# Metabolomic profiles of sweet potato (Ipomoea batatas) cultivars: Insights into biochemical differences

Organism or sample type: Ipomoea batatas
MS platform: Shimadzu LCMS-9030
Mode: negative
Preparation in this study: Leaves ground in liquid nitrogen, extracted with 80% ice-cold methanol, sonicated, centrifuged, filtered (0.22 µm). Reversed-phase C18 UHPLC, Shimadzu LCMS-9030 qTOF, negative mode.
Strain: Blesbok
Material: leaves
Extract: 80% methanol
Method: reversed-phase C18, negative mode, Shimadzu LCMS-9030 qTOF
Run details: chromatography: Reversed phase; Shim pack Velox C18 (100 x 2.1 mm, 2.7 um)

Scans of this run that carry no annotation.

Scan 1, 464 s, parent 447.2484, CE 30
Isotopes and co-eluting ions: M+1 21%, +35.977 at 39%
strong (>30%): 279.2325
medium (5-30%): 277.2178

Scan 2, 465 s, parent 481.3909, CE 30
strong (>30%): 152.9956 245.0434
medium (5-30%): 171.0061 227.0330 253.2175

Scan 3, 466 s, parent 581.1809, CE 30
strong (>30%): 225.0074
medium (5-30%): 125.0243 148.9915 152.9860 164.9863 206.9964 243.0189 281.2488 299.0444

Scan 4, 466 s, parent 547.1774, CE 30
strong (>30%): 379.2859
medium (5-30%): 347.2598

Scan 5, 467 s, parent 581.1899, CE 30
strong (>30%): 225.0074
medium (5-30%): 125.0238 148.9908 152.9869 164.9861 206.9963 243.0186 281.2487 299.0442
weak (<5%): 122.9753 182.9965

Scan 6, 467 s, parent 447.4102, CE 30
strong (>30%): 279.2332

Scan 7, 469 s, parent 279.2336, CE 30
strong (>30%): 172.5845

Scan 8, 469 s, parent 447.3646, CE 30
strong (>30%): 279.2332

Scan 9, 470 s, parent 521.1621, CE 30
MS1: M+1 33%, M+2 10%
strong (>30%): 164.9050 178.8837 178.9207 193.9084 194.9154 250.9416 521.1625
medium (5-30%): 116.9289 163.8974 177.9137 204.9366 206.9154 236.9267 249.9354 252.9219 266.9352 267.9434 353.1466

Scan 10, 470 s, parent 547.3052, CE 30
strong (>30%): 379.2857
medium (5-30%): 164.9047 167.0113 178.8841 178.9207 193.9077 194.9156 210.9111 347.2599
weak (<5%): 249.9337 250.9422 266.9368

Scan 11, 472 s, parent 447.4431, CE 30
strong (>30%): 279.2333

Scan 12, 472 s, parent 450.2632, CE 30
strong (>30%): 280.2366 281.2390 282.2432
medium (5-30%): 279.2340

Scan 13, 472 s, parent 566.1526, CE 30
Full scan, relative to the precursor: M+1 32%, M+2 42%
strong (>30%): 193.9081 530.1747
medium (5-30%): 110.9852 163.8974 177.9137 249.9332 250.9424 279.2323 441.1529 447.2525
weak (<5%): 179.8915

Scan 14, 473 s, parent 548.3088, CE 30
strong (>30%): 380.2896
medium (5-30%): 110.9847 164.9048 165.9043 167.0111 178.8847 179.8846 193.9072 194.9113 195.9157 210.9111 211.9112 249.9316 250.9398 251.9448 266.9367 379.2863 530.1744

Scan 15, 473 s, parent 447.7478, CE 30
strong (>30%): 279.2333 280.2365
weak (<5%): 280.3437

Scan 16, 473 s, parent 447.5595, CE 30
strong (>30%): 279.2332

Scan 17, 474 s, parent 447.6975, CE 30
strong (>30%): 279.2333 280.2365

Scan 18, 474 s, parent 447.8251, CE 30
strong (>30%): 280.2366
medium (5-30%): 279.2332

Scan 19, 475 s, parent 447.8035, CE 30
strong (>30%): 280.2366
medium (5-30%): 279.2334
weak (<5%): 280.3445

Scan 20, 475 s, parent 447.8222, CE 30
strong (>30%): 280.2365
medium (5-30%): 279.2331
weak (<5%): 280.3468

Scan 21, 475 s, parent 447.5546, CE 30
strong (>30%): 279.2333

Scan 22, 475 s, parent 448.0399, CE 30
strong (>30%): 280.2365
medium (5-30%): 279.2330

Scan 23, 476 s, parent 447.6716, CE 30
strong (>30%): 279.2331
medium (5-30%): 280.2364

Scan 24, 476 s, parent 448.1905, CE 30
strong (>30%): 280.2366
medium (5-30%): 279.2332

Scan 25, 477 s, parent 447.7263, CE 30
strong (>30%): 279.2332 280.2367
weak (<5%): 185.0227 280.3411

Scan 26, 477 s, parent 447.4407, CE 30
strong (>30%): 279.2333

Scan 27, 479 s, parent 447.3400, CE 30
strong (>30%): 279.2332

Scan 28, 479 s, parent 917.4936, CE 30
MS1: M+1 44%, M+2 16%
strong (>30%): 279.2331 447.2514 917.4941

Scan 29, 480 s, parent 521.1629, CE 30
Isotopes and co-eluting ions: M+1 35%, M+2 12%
strong (>30%): 164.9045 178.8841 178.9206 193.9075 194.9152 210.9112 250.9412 266.9372 521.1639
medium (5-30%): 110.9855 116.9275 164.9951 206.9156 236.9272 248.9262 249.9349 252.9221 267.9451

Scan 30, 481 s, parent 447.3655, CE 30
strong (>30%): 279.2333

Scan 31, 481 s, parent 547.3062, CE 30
strong (>30%): 379.2859
medium (5-30%): 164.9046 167.0118 178.8841 178.9212 193.9077 194.9160 210.9108 249.9341 250.9430 266.9358 347.2586 529.1656
weak (<5%): 252.9205 279.2343 379.1618

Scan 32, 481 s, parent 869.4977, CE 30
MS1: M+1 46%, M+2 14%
strong (>30%): 185.0219 279.2332 421.2365 447.2526
medium (5-30%): 253.2176

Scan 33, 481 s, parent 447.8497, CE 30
strong (>30%): 280.2367
medium (5-30%): 279.2328

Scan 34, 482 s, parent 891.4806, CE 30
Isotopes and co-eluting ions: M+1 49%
strong (>30%): 185.0220 279.2332 421.2371 447.2517 891.4784
medium (5-30%): 253.2168

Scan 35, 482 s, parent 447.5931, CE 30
strong (>30%): 279.2332

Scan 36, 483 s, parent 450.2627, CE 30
strong (>30%): 280.2361 281.2394 282.2418
medium (5-30%): 279.2302

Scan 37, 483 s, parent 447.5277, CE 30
strong (>30%): 279.2333

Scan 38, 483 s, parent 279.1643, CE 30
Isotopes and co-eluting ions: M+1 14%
strong (>30%): 279.2316

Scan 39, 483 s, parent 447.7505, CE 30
strong (>30%): 279.2332 280.2366
weak (<5%): 167.0108

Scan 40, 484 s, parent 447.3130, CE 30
strong (>30%): 279.2332
weak (<5%): 167.0111

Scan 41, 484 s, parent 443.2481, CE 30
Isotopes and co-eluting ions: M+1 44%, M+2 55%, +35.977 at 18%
strong (>30%): 359.1544 427.2163

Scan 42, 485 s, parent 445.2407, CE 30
strong (>30%): 277.2161 361.1527 429.2153
medium (5-30%): 185.0202 360.1497

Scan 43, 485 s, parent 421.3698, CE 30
strong (>30%): 110.9850 185.0219
medium (5-30%): 152.9957 167.0112 253.2174

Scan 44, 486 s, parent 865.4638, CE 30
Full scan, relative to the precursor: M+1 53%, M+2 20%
strong (>30%): 185.0217 421.2366 865.4653
medium (5-30%): 253.2178

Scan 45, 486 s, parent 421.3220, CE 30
strong (>30%): 110.9849 185.0219
medium (5-30%): 152.9957 167.0115 253.2175

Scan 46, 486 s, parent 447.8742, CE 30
strong (>30%): 280.2366
medium (5-30%): 167.0113 279.2332

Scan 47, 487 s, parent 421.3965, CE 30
strong (>30%): 110.9849 185.0220
medium (5-30%): 152.9957 167.0110 253.2176

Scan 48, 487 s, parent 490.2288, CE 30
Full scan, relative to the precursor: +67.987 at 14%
strong (>30%): 185.0222 359.1517 360.1558 428.2190
medium (5-30%): 110.9844 167.0108 186.0262

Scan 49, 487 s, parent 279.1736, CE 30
strong (>30%): 221.9976

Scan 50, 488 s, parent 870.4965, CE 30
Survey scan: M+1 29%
strong (>30%): 185.0225 279.2329 421.2367 422.2408 447.2526 448.2559
medium (5-30%): 186.0276 253.2178 254.2190 280.2377

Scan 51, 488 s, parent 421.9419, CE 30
strong (>30%): 110.9850 185.0223 186.0257
medium (5-30%): 152.9960 167.0113 254.2212
weak (<5%): 111.9871 168.0138

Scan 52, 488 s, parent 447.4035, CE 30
strong (>30%): 279.2332
medium (5-30%): 167.0110

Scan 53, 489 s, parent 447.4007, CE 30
strong (>30%): 279.2332
medium (5-30%): 167.0113

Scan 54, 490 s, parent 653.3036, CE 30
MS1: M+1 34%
strong (>30%): 653.3030
medium (5-30%): 447.1335
weak (<5%): 108.5143 285.1264

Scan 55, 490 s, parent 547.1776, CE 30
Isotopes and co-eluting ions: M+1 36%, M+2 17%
strong (>30%): 164.9052 193.9080 194.9155 379.2852 547.1744
medium (5-30%): 151.0184 167.0117 178.8831 178.9211 249.9341 250.9420 252.9217 266.9350 279.2354 347.2569 499.1576 529.1663

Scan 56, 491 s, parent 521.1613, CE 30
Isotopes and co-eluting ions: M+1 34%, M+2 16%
strong (>30%): 164.9047 178.9207 193.9076 194.9152 250.9426
medium (5-30%): 110.9858 116.9281 163.8965 178.8830 179.8922 206.9148 220.9286 236.9270 248.9247 249.9330 266.9365 347.9693 521.1632

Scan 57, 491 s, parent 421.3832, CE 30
strong (>30%): 110.9849 185.0220
medium (5-30%): 152.9954 167.0115 253.2174

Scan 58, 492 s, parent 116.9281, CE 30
strong (>30%): 100.9257

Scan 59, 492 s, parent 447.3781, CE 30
strong (>30%): 279.2332
medium (5-30%): 167.0115

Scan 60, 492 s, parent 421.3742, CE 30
strong (>30%): 110.9849 185.0220
medium (5-30%): 152.9956 167.0112 253.2173

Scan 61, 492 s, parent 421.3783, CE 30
strong (>30%): 110.9849 185.0219
medium (5-30%): 152.9957 167.0113 253.2175

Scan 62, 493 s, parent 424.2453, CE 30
strong (>30%): 187.0255 256.2394

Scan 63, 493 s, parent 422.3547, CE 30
strong (>30%): 110.9851 185.0217
medium (5-30%): 152.9958 167.0107 186.0256 254.2206

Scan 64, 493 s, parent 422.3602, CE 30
strong (>30%): 110.9847 185.0223
medium (5-30%): 152.9953 167.0113 186.0257 254.2194

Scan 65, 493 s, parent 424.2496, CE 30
strong (>30%): 256.2373
medium (5-30%): 187.0261

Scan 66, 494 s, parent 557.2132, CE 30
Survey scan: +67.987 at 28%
strong (>30%): 185.0221 253.2183 421.2351
medium (5-30%): 106.6362

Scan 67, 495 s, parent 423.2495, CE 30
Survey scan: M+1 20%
strong (>30%): 255.2330
medium (5-30%): 185.0227

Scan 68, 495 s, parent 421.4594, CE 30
strong (>30%): 110.9848 185.0219
medium (5-30%): 152.9957 167.0113 253.2174

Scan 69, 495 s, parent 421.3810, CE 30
strong (>30%): 110.9849 185.0219
medium (5-30%): 152.9955 167.0113 253.2178

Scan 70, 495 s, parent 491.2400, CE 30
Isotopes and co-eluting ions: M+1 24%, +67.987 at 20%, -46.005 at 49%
strong (>30%): 255.2332

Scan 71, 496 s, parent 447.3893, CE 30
strong (>30%): 279.2332
medium (5-30%): 167.0112

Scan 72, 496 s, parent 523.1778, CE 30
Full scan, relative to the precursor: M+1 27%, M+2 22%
strong (>30%): 110.9854 164.9047 167.0096 178.8854 193.9082 194.9165 210.9125 249.9321 523.1751
medium (5-30%): 505.5688

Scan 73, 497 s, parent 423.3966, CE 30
strong (>30%): 255.2332

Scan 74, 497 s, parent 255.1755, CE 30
strong (>30%): 130.2116
